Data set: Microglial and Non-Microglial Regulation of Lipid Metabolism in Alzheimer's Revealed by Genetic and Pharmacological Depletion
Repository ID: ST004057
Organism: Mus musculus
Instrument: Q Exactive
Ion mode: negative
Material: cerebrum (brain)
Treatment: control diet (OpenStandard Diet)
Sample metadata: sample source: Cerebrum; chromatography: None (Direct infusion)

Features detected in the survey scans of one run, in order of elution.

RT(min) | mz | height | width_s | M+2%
0.45 | 799.484 | 9.9e3 | 5 | -
0.45 | 706.435 | 9.8e3 | 18 | -
0.45 | 691.416 | 9.3e3 | 4 | -
0.45 | 617.353 | 9.1e3 | 7 | -
0.46 | 797.437 | 1.4e4 | 25 | -
0.46 | 784.483 | 1.3e4 | 5 | -
0.46 | 813.580 | 1.2e4 | 10 | -
0.46 | 575.371 | 1.1e4 | 6 | -
0.46 | 574.378 | 1.0e4 | 5 | -
0.46 | 766.310 | 9.8e3 | 8 | -
0.46 | 910.592 | 8.7e3 | 5 | -
0.46 | 581.431 | 8.5e3 | 12 | -
0.50 | 702.468 | 1.3e4 | 18 | -
0.50 | 804.536 | 1.1e4 | 2 | -
0.50 | 591.949 | 1.1e4 | 4 | -
0.50 | 670.348 | 9.8e3 | 4 | -
0.50 | 557.249 | 7.6e3 | 3 | -
0.51 | 780.528 | 9.8e3 | 3 | -
0.52 | 654.945 | 1.1e4 | 4 | -
0.52 | 986.913 | 9.3e3 | 15 | -
0.53 | 851.524 | 1.2e4 | 18 | -
0.53 | 598.494 | 1.1e4 | 4 | -
0.54 | 719.466 | 1.4e4 | 19 | -
0.54 | 747.977 | 1.2e4 | 5 | -
0.54 | 794.507 | 1.0e4 | 7 | -
0.54 | 772.484 | 9.4e3 | 3 | -
0.54 | 956.920 | 8.4e3 | 5 | -
0.55 | 760.985 | 1.2e4 | 8 | -
0.55 | 741.428 | 1.1e4 | 16 | -
0.55 | 843.529 | 1.0e4 | 6 | -
0.55 | 743.540 | 9.6e3 | 5 | -
0.55 | 634.945 | 9.4e3 | 3 | -
0.56 | 926.424 | 1.2e4 | 3 | -
0.56 | 603.402 | 9.5e3 | 3 | -
0.57 | 917.536 | 1.3e4 | 17 | -
0.57 | 853.575 | 1.2e4 | 15 | -
0.57 | 766.393 | 1.1e4 | 14 | -
0.57 | 648.350 | 1.1e4 | 11 | -
0.57 | 716.270 | 1.0e4 | 6 | -
0.57 | 573.273 | 1.0e4 | 15 | -
0.57 | 556.314 | 8.5e3 | 5 | -
0.59 | 868.947 | 1.5e4 | 15 | -
0.59 | 725.256 | 9.9e3 | 10 | -
0.59 | 667.942 | 7.8e3 | 3 | -
0.60 | 934.939 | 1.3e4 | 18 | -
0.60 | 655.440 | 1.3e4 | 7 | -
0.60 | 659.444 | 1.3e4 | 10 | -
0.60 | 658.379 | 9.1e3 | 6 | -
0.60 | 725.451 | 7.9e3 | 7 | -
0.61 | 862.554 | 1.2e4 | 8 | -
0.61 | 910.591 | 1.2e4 | 10 | -
0.61 | 580.278 | 1.2e4 | 9 | -
0.61 | 560.298 | 1.2e4 | 18 | -
0.61 | 773.992 | 1.0e4 | 5 | -
0.61 | 990.920 | 9.3e3 | 8 | -
0.61 | 809.934 | 8.9e3 | 5 | -
0.61 | 842.948 | 8.9e3 | 9 | -
0.61 | 732.240 | 8.8e3 | 8 | -
0.62 | 735.399 | 1.1e4 | 8 | -
0.62 | 727.000 | 1.0e4 | 9 | -
0.62 | 847.528 | 8.9e3 | 8 | -
0.62 | 780.948 | 7.3e3 | 6 | -
0.63 | 841.499 | 1.0e4 | 13 | -
0.63 | 772.984 | 9.1e3 | 4 | -
0.63 | 911.557 | 7.2e3 | 8 | -
0.64 | 600.254 | 1.4e4 | 12 | -
0.64 | 621.122 | 9.6e3 | 10 | -
0.64 | 798.533 | 9.5e3 | 4 | -
0.64 | 770.502 | 8.7e3 | 3 | -
0.64 | 619.258 | 7.9e3 | 4 | -
0.64 | 751.475 | 7.6e3 | 3 | -
0.65 | 860.522 | 7.6e3 | 5 | -
0.66 | 742.379 | 8.3e3 | 3 | -
0.66 | 863.430 | 7.9e3 | 4 | -
0.67 | 796.559 | 1.1e4 | 4 | -
0.71 | 695.359 | 8.7e3 | 4 | -
0.72 | 648.350 | 7.5e3 | 3 | -
0.73 | 567.372 | 8.6e3 | 5 | -
0.74 | 594.288 | 1.5e4 | 10 | -
0.74 | 667.461 | 1.4e4 | 2 | -
0.74 | 604.324 | 1.3e4 | 3 | -
0.74 | 678.401 | 1.3e4 | 3 | -
0.74 | 791.937 | 1.2e4 | 9 | -
0.75 | 902.545 | 1.2e4 | 18 | -
0.77 | 688.947 | 1.2e4 | 4 | -
0.78 | 603.403 | 1.4e4 | 5 | -
0.78 | 610.955 | 1.3e4 | 6 | -
0.79 | 557.249 | 1.4e4 | 6 | -
0.79 | 655.119 | 1.2e4 | 5 | -
0.80 | 747.476 | 1.5e4 | 4 | -
0.81 | 577.439 | 1.4e4 | 7 | -
0.81 | 743.539 | 1.4e4 | 3 | -
0.81 | 670.458 | 1.4e4 | 4 | -
0.81 | 797.438 | 1.3e4 | 3 | -
0.81 | 819.530 | 1.3e4 | 7 | -
0.82 | 781.531 | 1.3e4 | 8 | -
0.83 | 854.494 | 1.3e4 | 8 | -
0.83 | 797.562 | 1.3e4 | 6 | -
0.85 | 910.591 | 1.5e4 | 15 | -
0.85 | 593.950 | 1.3e4 | 3 | -
0.85 | 725.992 | 1.5e4 | 6 | -
0.85 | 640.289 | 1.4e4 | 12 | -
0.85 | 962.969 | 1.3e4 | 12 | -
0.86 | 807.546 | 1.4e4 | 3 | -
0.86 | 807.498 | 1.4e4 | 5 | -
0.86 | 842.587 | 1.4e4 | 13 | -
0.86 | 757.382 | 1.4e4 | 4 | -
0.87 | 725.256 | 1.5e4 | 11 | -
0.87 | 761.898 | 1.3e4 | 4 | -
0.87 | 556.315 | 1.2e4 | 10 | -
0.88 | 691.373 | 1.5e4 | 26 | -
0.89 | 828.509 | 1.3e4 | 6 | -
0.92 | 604.949 | 1.2e4 | 6 | -
0.92 | 670.459 | 1.1e4 | 7 | -
0.93 | 658.442 | 1.1e4 | 4 | -
0.93 | 757.397 | 1.1e4 | 8 | -
0.94 | 644.957 | 1.3e4 | 7 | -
0.94 | 801.544 | 1.1e4 | 5 | -
0.95 | 810.435 | 1.3e4 | 4 | -
0.95 | 575.371 | 1.3e4 | 6 | -
0.95 | 784.502 | 1.3e4 | 3 | -
0.95 | 866.543 | 1.1e4 | 5 | -
0.96 | 962.969 | 1.5e4 | 4 | -
0.96 | 601.950 | 1.2e4 | 6 | -
0.96 | 683.323 | 1.1e4 | 4 | -
0.96 | 876.620 | 1.0e4 | 4 | -
0.97 | 552.270 | 1.5e4 | 12 | -
0.98 | 593.951 | 1.3e4 | 4 | -
0.99 | 836.941 | 1.4e4 | 3 | -
1.00 | 725.489 | 1.5e4 | 6 | -
1.00 | 708.944 | 1.4e4 | 8 | -
1.00 | 847.641 | 1.1e4 | 3 | -
1.00 | 732.240 | 1.1e4 | 3 | -
1.01 | 750.481 | 1.2e4 | 4 | -
1.01 | 772.483 | 1.1e4 | 4 | -
1.05 | 638.950 | 1.4e4 | 3 | -
1.05 | 874.926 | 1.3e4 | 4 | -
1.05 | 892.422 | 9.9e3 | 6 | -
1.06 | 704.941 | 1.1e4 | 6 | -
1.08 | 824.571 | 1.5e4 | 3 | -
1.08 | 842.948 | 1.2e4 | 4 | -
1.10 | 801.544 | 1.2e4 | 4 | -
1.11 | 595.271 | 1.3e4 | 8 | -
1.12 | 757.934 | 1.4e4 | 8 | -
1.12 | 650.401 | 1.4e4 | 7 | -
1.12 | 804.951 | 1.3e4 | 5 | -
1.12 | 651.384 | 1.3e4 | 4 | -
1.12 | 773.490 | 1.1e4 | 4 | -
1.12 | 883.923 | 1.3e4 | 7 | -
1.14 | 659.535 | 1.3e4 | 4 | -
1.15 | 848.634 | 1.4e4 | 3 | -
1.16 | 896.978 | 1.5e4 | 7 | -
1.16 | 977.783 | 1.5e4 | 8 | -
1.16 | 620.416 | 1.5e4 | 9 | -
1.16 | 953.614 | 1.4e4 | 5 | -
1.17 | 727.000 | 1.5e4 | 6 | -
1.17 | 892.615 | 1.5e4 | 10 | -
1.19 | 699.493 | 1.5e4 | 17 | -
1.21 | 901.541 | 1.4e4 | 7 | -
1.24 | 722.948 | 1.5e4 | 3 | -
1.24 | 804.952 | 1.3e4 | 3 | -
1.27 | 608.940 | 1.4e4 | 8 | -
1.46 | 587.305 | 1.4e4 | 3 | -
1.65 | 634.959 | 1.5e4 | 4 | -
1.68 | 706.938 | 1.4e4 | 18 | -
1.68 | 587.969 | 1.4e4 | 10 | -
1.70 | 702.963 | 1.4e4 | 3 | -
1.70 | 860.590 | 1.3e4 | 8 | -
1.71 | 701.943 | 1.4e4 | 3 | -
1.72 | 722.949 | 1.4e4 | 4 | -
1.76 | 957.786 | 1.5e4 | 6 | -
1.76 | 644.958 | 1.5e4 | 9 | -
1.77 | 896.978 | 1.4e4 | 9 | -
1.78 | 762.346 | 1.5e4 | 3 | -
1.78 | 553.211 | 1.5e4 | 6 | -
1.78 | 951.422 | 1.5e4 | 7 | -
1.78 | 622.357 | 1.4e4 | 5 | -
1.80 | 736.948 | 1.4e4 | 3 | -
1.80 | 584.962 | 1.4e4 | 5 | -
1.80 | 820.947 | 1.4e4 | 3 | -
1.80 | 904.927 | 1.4e4 | 5 | -
1.80 | 669.433 | 1.4e4 | 6 | -
1.80 | 727.350 | 1.3e4 | 6 | -
1.81 | 909.589 | 1.3e4 | 5 | -
1.82 | 586.972 | 1.2e4 | 6 | -
1.83 | 804.935 | 1.5e4 | 6 | -
1.83 | 916.919 | 1.3e4 | 4 | -
1.84 | 701.439 | 1.4e4 | 8 | -
1.85 | 553.968 | 1.4e4 | 4 | -
1.86 | 943.927 | 1.3e4 | 5 | -
1.86 | 738.959 | 1.2e4 | 7 | -
1.87 | 581.380 | 1.5e4 | 5 | -
1.87 | 793.505 | 1.5e4 | 6 | -
1.87 | 910.891 | 1.0e4 | 5 | -
1.87 | 552.973 | 1.5e4 | 21 | -
1.87 | 620.959 | 1.3e4 | 13 | -
1.89 | 652.966 | 1.3e4 | 5 | -
1.90 | 793.937 | 1.4e4 | 3 | -
1.90 | 660.551 | 1.4e4 | 6 | -
1.91 | 598.495 | 1.2e4 | 6 | -
1.92 | 910.550 | 1.1e4 | 6 | -
1.93 | 823.532 | 1.1e4 | 3 | -
1.94 | 768.437 | 1.4e4 | 4 | -
1.94 | 718.440 | 1.4e4 | 5 | -
1.94 | 806.494 | 1.3e4 | 2 | -
1.94 | 852.572 | 1.3e4 | 3 | -
1.94 | 619.307 | 1.3e4 | 8 | -
1.94 | 840.563 | 1.0e4 | 3 | -
1.94 | 751.436 | 1.5e4 | 3 | -
1.94 | 702.962 | 1.2e4 | 13 | -
1.94 | 746.485 | 1.2e4 | 5 | -
1.94 | 721.464 | 1.1e4 | 7 | -
1.95 | 553.185 | 1.5e4 | 9 | -
1.96 | 634.959 | 1.4e4 | 6 | -
1.96 | 766.567 | 1.4e4 | 7 | -
1.96 | 776.556 | 1.3e4 | 6 | -
1.97 | 804.952 | 1.3e4 | 125 | -
1.97 | 655.949 | 9.3e3 | 9 | -
1.98 | 714.370 | 1.4e4 | 8 | -
1.98 | 936.838 | 1.1e4 | 6 | -
1.98 | 804.935 | 1.0e4 | 9 | -
2.00 | 592.450 | 1.0e4 | 4 | -
2.01 | 902.950 | 9.2e3 | 6 | -
2.02 | 594.961 | 1.5e4 | 113 | -
2.02 | 712.438 | 1.4e4 | 4 | -
2.02 | 879.498 | 1.4e4 | 12 | -
2.02 | 580.279 | 1.3e4 | 4 | -
2.02 | 643.552 | 1.3e4 | 12 | -
2.03 | 771.529 | 1.5e4 | 12 | -
2.03 | 734.952 | 1.1e4 | 7 | -
2.03 | 793.506 | 1.1e4 | 6 | -
2.03 | 670.941 | 9.9e3 | 4 | -
2.05 | 793.937 | 1.2e4 | 6 | -
2.05 | 942.941 | 9.2e3 | 5 | -
2.06 | 797.529 | 1.3e4 | 5 | -
2.06 | 587.305 | 1.2e4 | 12 | -
2.06 | 724.264 | 1.2e4 | 4 | -
2.06 | 925.425 | 1.2e4 | 6 | -
2.06 | 812.578 | 1.1e4 | 6 | -
2.07 | 670.956 | 1.4e4 | 5 | -
2.07 | 757.935 | 1.3e4 | 4 | -
2.07 | 806.495 | 1.3e4 | 6 | -
2.07 | 635.339 | 1.2e4 | 8 | -
2.08 | 808.510 | 1.5e4 | 17 | -
2.08 | 739.507 | 1.4e4 | 7 | -
2.08 | 846.526 | 1.4e4 | 4 | -
2.08 | 875.428 | 1.3e4 | 5 | -
2.08 | 608.940 | 1.3e4 | 6 | -
2.08 | 943.800 | 1.2e4 | 8 | -
2.10 | 568.449 | 1.2e4 | 4 | -
2.11 | 668.443 | 1.1e4 | 4 | -
2.11 | 825.432 | 1.1e4 | 5 | -
2.12 | 824.958 | 1.2e4 | 6 | -
2.12 | 940.946 | 9.6e3 | 5 | -
2.13 | 714.274 | 1.3e4 | 13 | -
2.13 | 737.441 | 1.2e4 | 5 | -
2.13 | 796.444 | 1.1e4 | 3 | -
2.13 | 792.951 | 9.0e3 | 4 | -
2.14 | 580.279 | 1.5e4 | 2 | -
2.14 | 712.368 | 1.4e4 | 20 | -
2.14 | 649.278 | 1.4e4 | 4 | -
2.14 | 906.924 | 1.4e4 | 4 | -
2.14 | 659.535 | 1.3e4 | 10 | -
2.14 | 896.979 | 1.3e4 | 14 | -
2.14 | 796.511 | 1.4e4 | 22 | -
2.14 | 777.560 | 1.3e4 | 13 | -
2.14 | 880.941 | 1.2e4 | 7 | -
2.14 | 727.350 | 1.2e4 | 7 | -
2.14 | 842.544 | 1.2e4 | 4 | -
2.14 | 686.855 | 1.0e4 | 5 | -
2.14 | 961.936 | 9.7e3 | 4 | -
2.14 | 971.764 | 9.1e3 | 5 | -
2.16 | 642.447 | 1.3e4 | 3 | -
2.16 | 840.932 | 1.2e4 | 44 | -
2.16 | 802.956 | 1.2e4 | 4 | -
2.16 | 727.507 | 1.2e4 | 11 | -
2.16 | 677.447 | 1.1e4 | 6 | -
2.16 | 890.949 | 1.1e4 | 6 | -
2.16 | 757.382 | 1.0e4 | 4 | -
2.17 | 833.927 | 1.5e4 | 17 | -
2.17 | 879.498 | 1.3e4 | 6 | -
2.17 | 743.940 | 1.2e4 | 5 | -
2.17 | 840.563 | 1.2e4 | 14 | -
2.17 | 988.927 | 1.2e4 | 6 | -
2.17 | 552.271 | 1.1e4 | 6 | -
2.18 | 773.491 | 1.2e4 | 5 | -
2.20 | 742.441 | 1.4e4 | 13 | -
2.20 | 760.484 | 1.3e4 | 13 | -
2.20 | 867.929 | 1.2e4 | 10 | -
2.21 | 659.445 | 1.4e4 | 8 | -
2.21 | 909.588 | 1.2e4 | 14 | -
2.21 | 601.513 | 1.2e4 | 7 | -
2.22 | 708.944 | 1.3e4 | 11 | -
2.22 | 704.942 | 1.2e4 | 4 | -
2.23 | 728.008 | 1.4e4 | 10 | -
2.23 | 893.535 | 1.3e4 | 31 | -
2.23 | 773.992 | 1.2e4 | 4 | -
2.23 | 878.892 | 1.1e4 | 7 | -
2.23 | 842.427 | 1.0e4 | 6 | -
2.23 | 961.884 | 9.8e3 | 3 | -
2.24 | 649.277 | 1.5e4 | 5 | -
2.24 | 587.305 | 1.3e4 | 8 | -
2.24 | 623.350 | 1.3e4 | 9 | -
2.24 | 796.558 | 1.3e4 | 10 | -
2.24 | 557.380 | 1.2e4 | 7 | -
2.24 | 826.547 | 1.2e4 | 10 | -
2.24 | 886.920 | 1.2e4 | 5 | -
2.24 | 727.001 | 1.2e4 | 5 | -
2.24 | 556.315 | 1.0e4 | 3 | -
2.24 | 661.544 | 1.0e4 | 3 | -
2.24 | 840.952 | 9.4e3 | 9 | -
2.25 | 643.947 | 1.0e4 | 4 | -
2.26 | 601.950 | 1.2e4 | 11 | -
2.27 | 866.501 | 1.2e4 | 10 | -
2.27 | 986.934 | 1.0e4 | 9 | -
2.28 | 811.895 | 1.5e4 | 14 | -
2.28 | 604.948 | 9.3e3 | 6 | -
2.28 | 807.931 | 1.2e4 | 8 | -
2.28 | 695.906 | 9.6e3 | 3 | -
2.29 | 551.246 | 1.5e4 | 12 | -
2.29 | 659.535 | 1.3e4 | 15 | -
2.29 | 725.490 | 1.3e4 | 5 | -
2.29 | 714.274 | 1.2e4 | 7 | -
2.29 | 958.788 | 1.2e4 | 7 | -
2.30 | 734.938 | 9.8e3 | 5 | -
2.31 | 896.978 | 1.3e4 | 8 | -
2.32 | 720.953 | 1.5e4 | 10 | -
2.32 | 993.421 | 1.4e4 | 7 | -
2.32 | 818.526 | 1.4e4 | 20 | -
2.32 | 724.264 | 1.4e4 | 35 | -
2.32 | 625.292 | 1.1e4 | 4 | -
2.33 | 852.572 | 1.5e4 | 30 | -
2.33 | 793.505 | 1.4e4 | 40 | -
2.33 | 712.438 | 1.3e4 | 15 | -
2.33 | 684.955 | 1.3e4 | 6 | -
2.33 | 842.544 | 1.2e4 | 5 | -
2.33 | 702.962 | 1.1e4 | 10 | -
2.33 | 971.765 | 1.0e4 | 10 | -
2.34 | 850.521 | 1.3e4 | 8 | -
2.34 | 552.972 | 9.5e3 | 6 | -
2.35 | 901.542 | 1.3e4 | 7 | -
2.35 | 861.942 | 1.1e4 | 19 | -
2.35 | 760.985 | 1.3e4 | 3 | -
2.35 | 766.513 | 1.3e4 | 8 | -
2.35 | 551.953 | 1.1e4 | 9 | -
2.36 | 860.590 | 1.5e4 | 29 | -
2.36 | 868.560 | 1.5e4 | 10 | -
2.36 | 961.936 | 1.1e4 | 21 | -
2.37 | 724.985 | 1.5e4 | 4 | -
2.37 | 683.468 | 1.4e4 | 19 | -
2.37 | 866.501 | 1.3e4 | 20 | -
2.37 | 796.511 | 1.2e4 | 23 | -
2.37 | 842.525 | 1.2e4 | 3 | -
2.37 | 578.912 | 1.2e4 | 8 | -
2.38 | 659.448 | 1.2e4 | 4 | -
2.38 | 860.431 | 1.1e4 | 13 | -
2.40 | 746.486 | 1.4e4 | 39 | -
2.40 | 702.513 | 1.2e4 | 6 | -
2.40 | 583.289 | 1.2e4 | 11 | -
2.40 | 820.947 | 1.1e4 | 6 | -
2.40 | 803.516 | 9.6e3 | 4 | -
2.41 | 880.508 | 1.4e4 | 9 | -
2.41 | 796.558 | 1.3e4 | 7 | -
2.41 | 892.615 | 1.2e4 | 4 | -
2.41 | 809.515 | 1.1e4 | 9 | -
2.41 | 757.382 | 1.1e4 | 25 | -
2.41 | 842.428 | 1.1e4 | 12 | -
2.41 | 651.384 | 1.0e4 | 4 | -
2.41 | 787.851 | 1.0e4 | 5 | -
2.41 | 940.946 | 1.0e4 | 19 | -
2.41 | 973.833 | 9.6e3 | 6 | -
2.42 | 727.507 | 1.5e4 | 6 | -
2.42 | 634.958 | 1.3e4 | 4 | -
2.42 | 640.290 | 1.1e4 | 4 | -
2.42 | 731.237 | 1.1e4 | 4 | -
2.42 | 821.854 | 8.9e3 | 7 | -
2.42 | 825.452 | 1.5e4 | 10 | -
2.42 | 661.544 | 1.5e4 | 15 | -
2.42 | 595.913 | 1.3e4 | 36 | -
2.42 | 686.855 | 1.3e4 | 9 | -
2.42 | 628.909 | 1.3e4 | 3 | -
2.42 | 777.560 | 1.2e4 | 4 | -
2.42 | 610.955 | 1.2e4 | 6 | -
2.42 | 823.530 | 1.1e4 | 3 | -
2.42 | 911.888 | 1.1e4 | 9 | -
2.43 | 986.933 | 1.4e4 | 13 | -
2.43 | 818.951 | 1.3e4 | 10 | -
2.43 | 918.945 | 1.1e4 | 6 | -
2.43 | 828.896 | 1.0e4 | 11 | -
2.44 | 942.942 | 8.6e3 | 4 | -
2.46 | 604.948 | 9.8e3 | 8 | -
2.47 | 734.938 | 9.9e3 | 4 | -
2.47 | 774.526 | 9.2e3 | 10 | -
2.48 | 630.957 | 1.3e4 | 16 | -
2.48 | 984.936 | 1.2e4 | 6 | -
2.48 | 886.920 | 1.1e4 | 12 | -
2.48 | 625.951 | 8.8e3 | 5 | -
2.49 | 940.925 | 9.6e3 | 5 | -
2.49 | 908.940 | 8.6e3 | 5 | -
2.49 | 752.959 | 7.6e3 | 5 | -
